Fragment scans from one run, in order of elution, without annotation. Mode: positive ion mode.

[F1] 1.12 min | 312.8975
mz | 103.0112 | 123.1542 | 156.0388 | 199.9108 | 200.9590 | 219.1691 | 225.7403 | 229.1778 | 235.1161 | 239.2961 | 251.8395 | 256.0710 | 278.6933 | 297.0333
rel. int. | 27 | 40 | 34 | 100 | 25 | 46 | 27 | 37 | 29 | 39 | 47 | 88 | 56 | 44

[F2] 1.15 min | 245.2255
mz | 107.0218 | 115.0014 | 118.1150 | 120.0747 | 144.1156 | 189.0646 | 199.9796 | 203.8657 | 217.0199 | 225.1365 | 226.2260 | 226.8344 | 227.0765 | 227.7719
rel. int. | 9 | 15 | 8 | 100 | 8 | 9 | 8 | 9 | 45 | 14 | 11 | 9 | 17 | 9

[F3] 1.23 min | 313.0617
mz | 109.0603 | 137.1498 | 155.9606 | 191.0971 | 199.9603 | 212.0157 | 219.0206 | 225.9906 | 239.0034 | 255.9755 | 256.9467 | 281.2001 | 283.1239 | 297.1495
rel. int. | 35 | 15 | 15 | 25 | 77 | 19 | 19 | 16 | 19 | 100 | 18 | 36 | 25 | 83

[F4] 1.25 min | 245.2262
mz | 115.0844 | 120.0339 | 120.9349 | 144.0606 | 160.8982 | 186.0569 | 187.0096 | 197.0215 | 214.9596 | 217.0236 | 224.8684 | 227.1147 | 228.0219 | 229.0844
rel. int. | 20 | 92 | 16 | 28 | 16 | 15 | 20 | 20 | 15 | 100 | 26 | 24 | 15 | 16

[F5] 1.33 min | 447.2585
mz | 148.9665 | 166.9973 | 260.9545 | 279.0176 | 291.0865 | 307.0309 | 317.0724 | 335.0443 | 335.9753 | 385.1382 | 391.1426 | 424.7138 | 428.9265 | 429.8783
rel. int. | 100 | 26 | 16 | 28 | 13 | 22 | 16 | 54 | 19 | 25 | 32 | 13 | 19 | 15

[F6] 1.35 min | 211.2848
mz | 107.1157 | 108.8638 | 133.0543 | 138.0220 | 146.8350 | 147.1431 | 151.0526 | 181.1143 | 183.1781 | 191.9282 | 192.9039 | 193.0755 | 193.8968
rel. int. | 33 | 9 | 100 | 41 | 29 | 40 | 39 | 6 | 12 | 60 | 8 | 8 | 73

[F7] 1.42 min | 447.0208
mz | 141.1134 | 148.9796 | 167.0057 | 235.0803 | 261.0278 | 262.0528 | 307.0632 | 313.1157 | 335.0303 | 374.0692 | 389.1974 | 390.9366 | 391.1736 | 417.0846
rel. int. | 12 | 100 | 21 | 11 | 14 | 13 | 31 | 12 | 53 | 23 | 12 | 17 | 57 | 15

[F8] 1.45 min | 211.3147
mz | 102.9903 | 109.0731 | 125.1467 | 133.0540 | 146.9142 | 151.1776 | 152.9906 | 162.9591 | 163.8340 | 174.9908 | 181.2093 | 182.0844 | 183.0493 | 195.1468
rel. int. | 37 | 46 | 31 | 84 | 21 | 40 | 44 | 29 | 23 | 100 | 63 | 35 | 94 | 35

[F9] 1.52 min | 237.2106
mz | 102.0518 | 117.9919 | 131.0595 | 141.0462 | 165.0694 | 173.0158 | 173.1740 | 177.0262 | 189.9278 | 195.0223 | 207.1476 | 217.1197 | 217.8987 | 219.1440
rel. int. | 17 | 73 | 14 | 15 | 41 | 75 | 32 | 27 | 17 | 100 | 23 | 76 | 19 | 70

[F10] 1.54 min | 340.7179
mz | 229.0296 | 253.9526 | 265.1795 | 266.1961 | 277.1495 | 284.1377 | 285.2411 | 295.0842 | 297.9239 | 306.0893 | 314.0964 | 322.0489 | 323.1380 | 338.7913
rel. int. | 8 | 8 | 8 | 8 | 18 | 9 | 9 | 23 | 10 | 10 | 8 | 100 | 25 | 8

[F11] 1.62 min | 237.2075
mz | 117.9730 | 145.0844 | 149.8972 | 152.8969 | 164.9910 | 172.9613 | 176.9743 | 177.2079 | 185.9278 | 191.1158 | 195.1629 | 217.0213 | 217.8020 | 219.2101
rel. int. | 90 | 25 | 43 | 21 | 63 | 35 | 54 | 16 | 14 | 16 | 100 | 75 | 15 | 54

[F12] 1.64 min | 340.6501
mz | 123.1135 | 226.2719 | 249.2115 | 265.2147 | 277.0640 | 283.1008 | 284.0568 | 299.0535 | 306.1330 | 319.0530 | 322.0936 | 322.3029 | 323.1714 | 325.2148
rel. int. | 9 | 10 | 11 | 12 | 26 | 13 | 24 | 10 | 19 | 9 | 100 | 10 | 14 | 10

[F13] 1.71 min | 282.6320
mz | 109.1013 | 111.0900 | 147.1033 | 149.0761 | 177.0846 | 191.1501 | 207.1468 | 222.1467 | 226.0630 | 245.1535 | 247.2033 | 248.2514 | 263.0614 | 265.1620
rel. int. | 12 | 19 | 10 | 13 | 25 | 12 | 9 | 9 | 12 | 10 | 88 | 10 | 20 | 100

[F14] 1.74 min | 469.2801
mz | 172.0709 | 188.8973 | 282.0219 | 285.9329 | 329.0800 | 333.0705 | 408.8031 | 423.0039 | 441.3672 | 449.7727 | 450.1964 | 450.7381 | 450.9821 | 460.9283
rel. int. | 76 | 69 | 71 | 52 | 71 | 74 | 58 | 58 | 70 | 73 | 100 | 73 | 53 | 77

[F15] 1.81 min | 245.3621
mz | 102.9275 | 120.0164 | 144.9594 | 149.1465 | 170.9593 | 179.0846 | 186.1842 | 207.9305 | 215.0843 | 217.1033 | 221.9498 | 226.0379 | 227.0673 | 228.7407
rel. int. | 11 | 100 | 10 | 9 | 13 | 6 | 7 | 10 | 12 | 15 | 8 | 10 | 29 | 6

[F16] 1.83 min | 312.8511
mz | 135.0776 | 147.0061 | 149.1626 | 190.0842 | 199.9935 | 200.9735 | 235.0676 | 256.0209 | 257.0662 | 265.1468 | 293.9670 | 295.2537 | 296.9997 | 297.1653
rel. int. | 12 | 14 | 9 | 9 | 15 | 9 | 14 | 100 | 16 | 11 | 19 | 22 | 16 | 19

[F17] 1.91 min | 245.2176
mz | 119.1058 | 120.0798 | 161.0532 | 185.0529 | 186.1469 | 186.9595 | 197.8657 | 200.1356 | 208.1465 | 215.0521 | 217.0922 | 223.7644 | 226.1170 | 227.0894
rel. int. | 16 | 100 | 12 | 23 | 33 | 22 | 15 | 22 | 15 | 25 | 79 | 12 | 25 | 45

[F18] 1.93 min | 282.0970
mz | 109.0896 | 149.0196 | 151.0656 | 169.9649 | 191.1665 | 226.0704 | 245.1270 | 247.1783 | 247.9915 | 262.1023 | 263.1771 | 264.1527 | 265.1829 | 267.9294
rel. int. | 12 | 15 | 16 | 14 | 12 | 13 | 25 | 56 | 11 | 15 | 35 | 12 | 100 | 13

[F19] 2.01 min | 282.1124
mz | 135.0182 | 137.1415 | 154.1151 | 160.9406 | 171.0529 | 177.0904 | 191.0730 | 205.0193 | 245.1708 | 247.2140 | 262.8779 | 263.2585 | 265.2106 | 266.9592
rel. int. | 70 | 24 | 24 | 21 | 26 | 21 | 30 | 30 | 41 | 100 | 22 | 38 | 93 | 23

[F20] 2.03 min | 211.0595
mz | 112.9904 | 130.8945 | 133.0208 | 138.1445 | 178.9892 | 183.0181 | 191.8016 | 192.9568 | 194.9818 | 195.8962
rel. int. | 30 | 24 | 87 | 19 | 100 | 19 | 25 | 19 | 52 | 37

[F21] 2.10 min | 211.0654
mz | 100.1202 | 125.0570 | 125.8610 | 127.1472 | 133.0183 | 134.1143 | 138.0206 | 174.9269 | 183.1065 | 190.9332 | 191.0204 | 193.0846 | 194.1147 | 194.9172
rel. int. | 69 | 79 | 8 | 18 | 34 | 13 | 10 | 8 | 30 | 100 | 26 | 36 | 15 | 3

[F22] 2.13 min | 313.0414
mz | 133.0631 | 156.0457 | 157.0194 | 185.8968 | 199.9118 | 212.0184 | 253.0732 | 255.9841 | 257.0328 | 258.0250 | 294.0355 | 295.1439 | 297.0307 | 297.1883
rel. int. | 21 | 31 | 21 | 17 | 59 | 16 | 21 | 100 | 20 | 16 | 25 | 19 | 17 | 18

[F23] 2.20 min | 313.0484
mz | 110.0256 | 156.0247 | 159.2093 | 199.9208 | 207.9594 | 208.9905 | 212.0037 | 256.0138 | 284.9279 | 291.1155 | 293.1284 | 294.9515 | 295.1760 | 296.0833
rel. int. | 26 | 34 | 39 | 100 | 26 | 28 | 42 | 86 | 26 | 30 | 45 | 40 | 43 | 40

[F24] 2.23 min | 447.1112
mz | 148.9882 | 283.0218 | 289.0694 | 310.1109 | 334.9801 | 335.1422 | 336.1597 | 374.1767 | 391.1299 | 392.0926 | 421.7836 | 429.1655 | 430.0445 | 431.0656
rel. int. | 100 | 18 | 30 | 21 | 52 | 20 | 36 | 25 | 68 | 21 | 21 | 20 | 25 | 23

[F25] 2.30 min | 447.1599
mz | 148.9600 | 261.0089 | 279.0400 | 307.0312 | 318.1597 | 334.7412 | 335.0106 | 335.2203 | 375.1241 | 389.0937 | 391.0974 | 422.2733 | 425.6799 | 430.0834
rel. int. | 100 | 31 | 55 | 60 | 35 | 28 | 40 | 38 | 43 | 38 | 74 | 23 | 28 | 28

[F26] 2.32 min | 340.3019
mz | 265.1494 | 268.3333 | 279.0106 | 283.1548 | 283.9852 | 285.1597 | 296.0437 | 306.1161 | 321.2076 | 322.0434 | 322.2615 | 323.0296 | 323.1968 | 327.2719
rel. int. | 19 | 14 | 12 | 17 | 17 | 14 | 12 | 17 | 19 | 100 | 13 | 21 | 13 | 11

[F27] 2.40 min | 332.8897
mz | 112.0974 | 177.9973 | 253.1473 | 255.1467 | 261.1469 | 271.0707 | 272.1208 | 289.0306 | 313.2336 | 314.2805 | 315.1540 | 315.9897 | 317.3339 | 330.9901
rel. int. | 28 | 4 | 5 | 3 | 2 | 24 | 2 | 3 | 100 | 27 | 17 | 4 | 2 | 2

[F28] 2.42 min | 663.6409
mz | 495.2345 | 496.1268 | 531.8751 | 551.3070 | 552.1846 | 552.3329 | 552.7107 | 607.2838 | 607.4508 | 608.1829 | 608.3074 | 618.0804 | 619.4359 | 626.8857
rel. int. | 37 | 16 | 19 | 76 | 38 | 17 | 9 | 100 | 19 | 34 | 11 | 13 | 10 | 11

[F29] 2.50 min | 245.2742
mz | 120.0586 | 180.9592 | 185.0530 | 187.1596 | 198.9295 | 200.0924 | 207.9281 | 215.2437 | 216.0523 | 217.0862 | 225.0840 | 226.2727 | 227.2092 | 241.8338
rel. int. | 100 | 8 | 10 | 14 | 8 | 11 | 15 | 8 | 16 | 60 | 14 | 11 | 10 | 8

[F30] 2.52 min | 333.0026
mz | 112.0950 | 162.9594 | 203.9594 | 213.1053 | 234.8349 | 251.9280 | 271.0077 | 272.1566 | 283.8967 | 288.0844 | 313.2108 | 314.1376 | 314.3681 | 315.1243
rel. int. | 14 | 4 | 3 | 5 | 3 | 3 | 21 | 4 | 3 | 3 | 100 | 24 | 6 | 10

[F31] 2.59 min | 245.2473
mz | 100.0825 | 120.1086 | 120.9902 | 130.9541 | 147.0527 | 159.0843 | 161.1334 | 182.8656 | 186.0530 | 201.0841 | 215.0844 | 217.1118 | 226.1155 | 227.0008
rel. int. | 12 | 100 | 13 | 17 | 15 | 12 | 19 | 25 | 14 | 8 | 13 | 70 | 25 | 30

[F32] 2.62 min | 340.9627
mz | 146.9593 | 165.1156 | 192.0218 | 248.2090 | 249.0991 | 267.0432 | 283.1207 | 284.1722 | 285.0558 | 294.9614 | 312.1781 | 321.0561 | 322.0817 | 323.0760
rel. int. | 7 | 9 | 13 | 9 | 12 | 16 | 8 | 18 | 12 | 11 | 8 | 22 | 100 | 19

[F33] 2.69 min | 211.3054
mz | 124.9902 | 133.9910 | 138.0784 | 146.9858 | 149.0822 | 153.9264 | 154.8644 | 163.1469 | 167.0847 | 183.0594 | 189.2388 | 190.9904 | 192.1409 | 193.1443
rel. int. | 31 | 11 | 36 | 4 | 7 | 9 | 11 | 44 | 39 | 17 | 7 | 20 | 100 | 44

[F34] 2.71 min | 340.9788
mz | 205.9531 | 214.9287 | 247.0550 | 266.1468 | 277.0519 | 297.2428 | 305.8425 | 311.1147 | 312.1421 | 321.2130 | 322.0879 | 323.0556 | 323.9509 | 324.1224
rel. int. | 8 | 7 | 8 | 13 | 13 | 8 | 9 | 9 | 11 | 11 | 100 | 22 | 9 | 8

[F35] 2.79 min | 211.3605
mz | 109.0843 | 115.0805 | 133.0464 | 150.0219 | 151.0506 | 155.0843 | 168.0533 | 178.0218 | 181.0527 | 183.0578 | 191.0843 | 191.9479 | 192.7934 | 193.0984
rel. int. | 23 | 5 | 4 | 100 | 8 | 18 | 35 | 19 | 16 | 19 | 28 | 2 | 2 | 22

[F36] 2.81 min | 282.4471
mz | 111.1126 | 125.0863 | 135.0014 | 151.1352 | 163.1146 | 168.1175 | 177.1030 | 199.2362 | 247.2295 | 248.2973 | 261.1071 | 263.0596 | 265.0941 | 265.2850
rel. int. | 25 | 19 | 15 | 16 | 32 | 22 | 20 | 14 | 92 | 13 | 24 | 39 | 100 | 77

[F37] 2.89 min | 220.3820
mz | 119.9906 | 159.9278 | 161.0798 | 173.9904 | 200.8029 | 201.8343 | 202.1737 | 203.0081
rel. int. | 28 | 7 | 11 | 16 | 4 | 12 | 100 | 15

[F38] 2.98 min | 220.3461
mz | 135.8968 | 137.1156 | 161.0502 | 178.0840 | 193.9599 | 199.9594 | 200.9317 | 201.0955 | 202.0060 | 202.8185 | 215.9596
rel. int. | 24 | 15 | 27 | 12 | 6 | 13 | 16 | 6 | 100 | 26 | 13

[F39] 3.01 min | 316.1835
mz | 103.1423 | 115.0847 | 123.1020 | 128.0250 | 148.0220 | 204.0045 | 210.9007 | 222.1155 | 256.1067 | 281.2384 | 296.2901 | 297.1160 | 299.0416 | 300.2421
rel. int. | 50 | 24 | 100 | 29 | 22 | 21 | 29 | 22 | 19 | 17 | 18 | 51 | 23 | 26

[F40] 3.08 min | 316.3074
mz | 101.0218 | 102.1126 | 123.1106 | 128.1244 | 128.9669 | 184.0844 | 205.1156 | 247.0842 | 259.1782 | 274.9286 | 297.1641 | 298.2224 | 298.9414 | 299.2418
rel. int. | 3 | 100 | 37 | 14 | 3 | 3 | 3 | 3 | 4 | 6 | 4 | 11 | 3 | 11

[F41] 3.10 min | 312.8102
mz | 137.1156 | 145.0527 | 155.9753 | 174.9999 | 176.9961 | 177.9815 | 187.9674 | 199.9659 | 253.0588 | 256.0301 | 265.1286 | 266.1738 | 281.1524 | 297.1511
rel. int. | 10 | 44 | 14 | 13 | 100 | 17 | 57 | 26 | 22 | 81 | 17 | 12 | 11 | 18

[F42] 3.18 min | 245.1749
mz | 103.0436 | 105.0220 | 120.0491 | 145.1155 | 170.8659 | 175.1369 | 185.0524 | 186.2213 | 199.1155 | 206.9944 | 215.0532 | 215.2678 | 217.1274 | 225.0217
rel. int. | 21 | 13 | 100 | 18 | 18 | 22 | 18 | 70 | 12 | 18 | 28 | 15 | 99 | 27

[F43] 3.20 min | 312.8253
mz | 149.1339 | 155.8844 | 176.9299 | 199.8544 | 200.1706 | 206.0883 | 211.9597 | 237.2623 | 253.1431 | 255.9275 | 257.2567 | 259.0845 | 282.9985 | 293.0685
rel. int. | 21 | 32 | 32 | 32 | 21 | 35 | 43 | 24 | 31 | 100 | 41 | 23 | 22 | 49

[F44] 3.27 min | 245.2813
mz | 120.0578 | 133.1468 | 157.0219 | 161.1084 | 167.0992 | 183.1778 | 185.0216 | 209.0219 | 214.9968 | 217.0197 | 224.9708 | 225.1262 | 225.9732 | 226.9594
rel. int. | 100 | 15 | 14 | 16 | 9 | 7 | 10 | 12 | 18 | 22 | 25 | 9 | 21 | 11

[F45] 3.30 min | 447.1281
mz | 149.0054 | 167.0293 | 167.9604 | 278.9434 | 280.1179 | 311.0218 | 317.0780 | 318.1381 | 334.0848 | 347.0233 | 374.0880 | 391.1048 | 429.1898 | 430.9651
rel. int. | 100 | 32 | 22 | 20 | 24 | 18 | 18 | 26 | 25 | 18 | 21 | 52 | 26 | 24

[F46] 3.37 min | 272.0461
mz | 115.1195 | 123.1475 | 132.9880 | 143.0649 | 144.0490 | 172.0912 | 191.2405 | 226.1273 | 239.0852 | 239.9704 | 253.0977 | 254.2720 | 254.7142 | 262.8038
rel. int. | 36 | 48 | 17 | 32 | 50 | 15 | 16 | 39 | 27 | 22 | 100 | 16 | 14 | 14

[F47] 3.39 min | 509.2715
mz | 226.0845 | 290.0782 | 312.7718 | 332.9748 | 365.0536 | 371.1890 | 415.0218 | 420.0540 | 425.1792 | 447.0501 | 448.1292 | 491.0898 | 491.8304 | 493.1751
rel. int. | 69 | 100 | 45 | 58 | 41 | 41 | 37 | 39 | 36 | 48 | 91 | 46 | 72 | 83

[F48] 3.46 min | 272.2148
mz | 144.0580 | 172.1156 | 186.9591 | 208.9278 | 226.0841 | 227.0876 | 228.8086 | 252.2897 | 252.9802 | 253.9973 | 254.3033 | 254.8032 | 255.0757 | 255.9891
rel. int. | 37 | 19 | 16 | 16 | 100 | 14 | 15 | 29 | 25 | 20 | 14 | 17 | 21 | 28

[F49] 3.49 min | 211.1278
mz | 151.0367 | 163.1370 | 174.0844 | 175.1475 | 180.9601 | 181.8969 | 182.9908 | 184.9282 | 185.9456 | 191.0682 | 191.9277 | 192.8335 | 193.1708 | 201.8956
rel. int. | 19 | 81 | 24 | 12 | 54 | 12 | 18 | 15 | 4 | 30 | 24 | 19 | 100 | 5

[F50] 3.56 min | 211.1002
mz | 126.9174 | 144.9899 | 147.1118 | 151.0703 | 155.0533 | 163.0844 | 180.9908 | 183.0686 | 191.1147 | 191.8968 | 192.8959 | 193.0908 | 194.0504
rel. int. | 3 | 44 | 5 | 100 | 41 | 30 | 27 | 59 | 48 | 76 | 17 | 17 | 24

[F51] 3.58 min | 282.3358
mz | 125.0199 | 135.1123 | 136.9956 | 177.0292 | 239.1787 | 245.2430 | 247.1986 | 248.2134 | 262.7749 | 263.1412 | 263.9544 | 264.9844 | 265.1931 | 266.1703
rel. int. | 25 | 25 | 24 | 28 | 23 | 28 | 87 | 23 | 25 | 68 | 38 | 29 | 100 | 48

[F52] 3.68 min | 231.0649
mz | 108.0446 | 120.0527 | 125.9277 | 158.9731 | 168.9405 | 171.1470 | 173.1176 | 181.0050 | 195.9593 | 200.9654 | 202.9283 | 211.8125 | 213.0117
rel. int. | 6 | 3 | 3 | 5 | 4 | 9 | 5 | 12 | 6 | 17 | 4 | 7 | 100

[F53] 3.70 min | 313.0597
mz | 100.0495 | 156.0051 | 191.0221 | 199.9664 | 211.8074 | 212.0745 | 239.1050 | 251.8721 | 256.0077 | 284.9336 | 294.2078 | 295.1537 | 296.0667 | 297.1178
rel. int. | 17 | 24 | 17 | 44 | 17 | 16 | 27 | 22 | 100 | 16 | 16 | 44 | 20 | 25

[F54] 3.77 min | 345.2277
mz | 169.0261 | 170.1398 | 246.1434 | 281.7413 | 313.0350 | 314.0536 | 326.1455 | 326.8220 | 327.1186 | 328.0253
rel. int. | 14 | 2 | 3 | 2 | 100 | 17 | 3 | 3 | 9 | 3

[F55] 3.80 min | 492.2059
mz | 364.0739 | 365.0298 | 373.1378 | 374.2056 | 392.0076 | 393.1086 | 444.9864 | 447.0873 | 456.1155 | 461.1091 | 473.0511 | 474.2294 | 475.0594 | 476.0226
rel. int. | 100 | 15 | 28 | 16 | 26 | 10 | 11 | 8 | 8 | 22 | 15 | 14 | 25 | 7

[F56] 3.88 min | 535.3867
mz | 475.1126 | 475.3619 | 476.1046 | 477.0861 | 499.1117 | 517.0995 | 518.1305
rel. int. | 100 | 4 | 24 | 5 | 7 | 22 | 8

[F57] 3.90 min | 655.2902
mz | 355.1608 | 475.0932 | 476.1393 | 493.1226 | 517.1281 | 518.1531 | 535.1047 | 536.1166 | 619.0935 | 619.2460 | 620.0193 | 637.1036 | 638.1262 | 639.0918
rel. int. | 2 | 2 | 3 | 4 | 26 | 6 | 61 | 12 | 15 | 2 | 4 | 100 | 25 | 6

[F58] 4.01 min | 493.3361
mz | 236.0623 | 239.0344 | 272.0571 | 290.0826 | 331.0810 | 337.1049 | 355.0964 | 356.1213 | 373.1229 | 374.0708 | 457.1403 | 475.0924 | 476.0916 | 477.1136
rel. int. | 2 | 3 | 7 | 8 | 6 | 2 | 19 | 2 | 41 | 6 | 4 | 100 | 27 | 5

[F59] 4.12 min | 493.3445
mz | 272.1413 | 290.0709 | 331.0763 | 332.0781 | 355.0892 | 356.1187 | 364.0280 | 373.1364 | 374.0645 | 457.0868 | 474.1311 | 475.1110 | 476.1044 | 477.1312
rel. int. | 5 | 9 | 29 | 7 | 16 | 4 | 6 | 36 | 9 | 6 | 6 | 100 | 19 | 5

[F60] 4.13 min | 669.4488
mz | 475.1568 | 507.1695 | 517.1089 | 531.1229 | 532.1646 | 549.1472 | 550.1361 | 551.1710 | 619.1022 | 620.0768 | 637.1197 | 638.0788 | 651.1141 | 652.0822
rel. int. | 7 | 8 | 15 | 18 | 9 | 100 | 22 | 7 | 21 | 6 | 79 | 21 | 77 | 31

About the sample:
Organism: Fungi
Instrument: amaZon X
Preparation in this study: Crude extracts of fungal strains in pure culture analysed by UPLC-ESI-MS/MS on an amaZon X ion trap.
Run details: setting: root endosphere isolate; method: UPLC-ESI-MS/MS, amaZon X; material: crude extract of pure fungal culture
Title: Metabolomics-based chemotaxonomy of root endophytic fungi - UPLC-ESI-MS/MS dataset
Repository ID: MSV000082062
